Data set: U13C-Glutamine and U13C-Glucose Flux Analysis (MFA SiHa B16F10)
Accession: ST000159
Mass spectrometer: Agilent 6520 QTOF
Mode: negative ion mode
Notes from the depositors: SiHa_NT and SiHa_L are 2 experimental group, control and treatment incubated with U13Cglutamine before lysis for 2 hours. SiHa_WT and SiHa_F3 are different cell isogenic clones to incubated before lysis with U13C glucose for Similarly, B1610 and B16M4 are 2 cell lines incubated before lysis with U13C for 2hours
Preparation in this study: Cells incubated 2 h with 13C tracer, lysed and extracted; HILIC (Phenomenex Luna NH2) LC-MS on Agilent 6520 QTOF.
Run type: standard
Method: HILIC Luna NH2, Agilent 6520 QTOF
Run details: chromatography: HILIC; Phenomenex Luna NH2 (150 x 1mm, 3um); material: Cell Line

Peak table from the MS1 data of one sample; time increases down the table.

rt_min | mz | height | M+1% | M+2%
7.85 | 353.140 | 7.3e2 | - | -
7.86 | 256.237 | 8.8e2 | - | -
7.95 | 241.217 | 8.1e2 | - | -
7.95 | 319.148 | 7.5e2 | - | -
7.96 | 326.028 | 1.4e3 | - | -
7.96 | 1041.040 | 1.4e3 | - | -
7.96 | 418.083 | 7.3e2 | - | -
7.96 | 635.207 | 7.2e2 | - | -
7.98 | 263.010 | 1.3e3 | - | -
7.98 | 337.897 | 1.1e3 | - | -
7.98 | 254.959 | 7.3e2 | - | -
8.00 | 177.039 | 1.4e3 | - | -
8.01 | 134.972 | 1.1e3 | - | -
8.03 | 435.081 | 8.6e2 | - | -
8.05 | 234.924 | 8.4e2 | - | -
8.08 | 192.069 | 1.0e3 | - | -
8.08 | 277.120 | 7.6e2 | - | -
8.10 | 325.032 | 1.5e3 | - | -
8.10 | 389.309 | 1.4e3 | - | -
8.10 | 335.900 | 8.8e2 | - | -
8.11 | 334.146 | 9.2e2 | - | -
8.11 | 635.210 | 7.8e2 | - | -
8.13 | 806.988 | 1.6e3 | - | -
8.13 | 318.148 | 8.2e2 | - | -
8.13 | 435.088 | 7.7e2 | - | -
8.13 | 327.026 | 7.6e2 | - | -
8.15 | 291.102 | 9.2e2 | - | -
8.21 | 234.920 | 7.6e2 | - | -
8.21 | 310.903 | 7.4e2 | - | -
8.23 | 263.006 | 1.3e3 | - | -
8.23 | 199.169 | 8.2e2 | - | -
8.26 | 327.031 | 9.2e2 | - | -
8.26 | 335.901 | 7.6e2 | - | -
8.28 | 266.152 | 1.1e3 | - | -
8.30 | 465.165 | 1.5e3 | - | -
8.30 | 225.081 | 7.2e2 | - | -
8.31 | 211.077 | 1.6e3 | - | -
8.31 | 120.038 | 1.3e3 | - | -
8.33 | 286.100 | 8.0e2 | - | -
8.33 | 202.055 | 7.9e2 | - | -
8.33 | 276.101 | 7.4e2 | - | -
8.35 | 286.103 | 9.3e2 | - | -
8.38 | 254.961 | 8.2e2 | - | -
8.41 | 233.043 | 1.2e3 | - | -
8.41 | 571.501 | 8.2e2 | - | -
8.41 | 248.044 | 8.0e2 | - | -
8.43 | 304.061 | 7.6e2 | - | -
8.45 | 635.207 | 1.2e3 | 52 | -
8.45 | 233.926 | 8.4e2 | - | -
8.45 | 290.064 | 7.2e2 | - | -
8.46 | 312.906 | 1.1e3 | - | -
8.50 | 261.058 | 1.4e3 | - | -
8.50 | 330.919 | 9.5e2 | - | -
8.51 | 367.244 | 1.5e3 | - | -
8.51 | 442.134 | 1.4e3 | - | -
8.51 | 272.103 | 9.8e2 | - | -
8.53 | 329.093 | 8.6e2 | - | -
8.55 | 345.092 | 1.4e3 | - | -
8.56 | 209.933 | 8.2e2 | - | -
8.58 | 152.936 | 7.8e2 | - | -
8.63 | 254.957 | 8.8e2 | - | -
8.63 | 595.541 | 7.2e2 | - | -
8.66 | 285.045 | 1.1e3 | - | -
8.66 | 329.090 | 8.1e2 | - | -
8.68 | 332.269 | 9.2e2 | - | -
8.73 | 115.074 | 8.7e2 | - | -
8.73 | 199.170 | 8.0e2 | - | -
8.73 | 266.154 | 7.7e2 | - | -
8.75 | 406.159 | 1.7e3 | - | -
8.75 | 982.999 | 1.6e3 | - | -
8.76 | 465.170 | 1.6e3 | - | -
8.76 | 291.102 | 8.4e2 | - | -
8.76 | 353.136 | 7.2e2 | - | -
8.78 | 407.157 | 8.7e2 | - | -
8.80 | 325.027 | 1.7e3 | - | -
8.85 | 266.151 | 8.2e2 | - | -
8.85 | 220.064 | 7.3e2 | - | -
8.86 | 388.813 | 7.9e2 | - | -
8.88 | 176.982 | 1.4e3 | - | -
8.91 | 209.067 | 1.1e3 | - | -
8.93 | 291.099 | 8.4e2 | - | -
8.93 | 393.287 | 7.3e2 | - | -
8.95 | 263.005 | 1.3e3 | - | -
8.96 | 288.909 | 1.2e3 | - | -
8.98 | 261.058 | 1.3e3 | - | -
8.98 | 334.143 | 9.5e2 | - | -
9.00 | 406.159 | 1.4e3 | - | -
9.00 | 345.094 | 1.2e3 | - | -
9.01 | 253.019 | 1.4e3 | - | -
9.01 | 212.076 | 8.8e2 | - | -
9.01 | 304.061 | 7.3e2 | - | -
9.03 | 277.116 | 7.8e2 | - | -
9.05 | 234.922 | 9.1e2 | - | -
9.06 | 465.161 | 1.7e3 | 38 | -
9.06 | 339.032 | 8.4e2 | - | -
9.06 | 176.929 | 8.3e2 | - | -
9.08 | 254.962 | 8.0e2 | - | -
9.10 | 442.137 | 1.1e3 | - | -
9.10 | 389.309 | 1.0e3 | - | -
9.11 | 263.008 | 1.3e3 | - | -
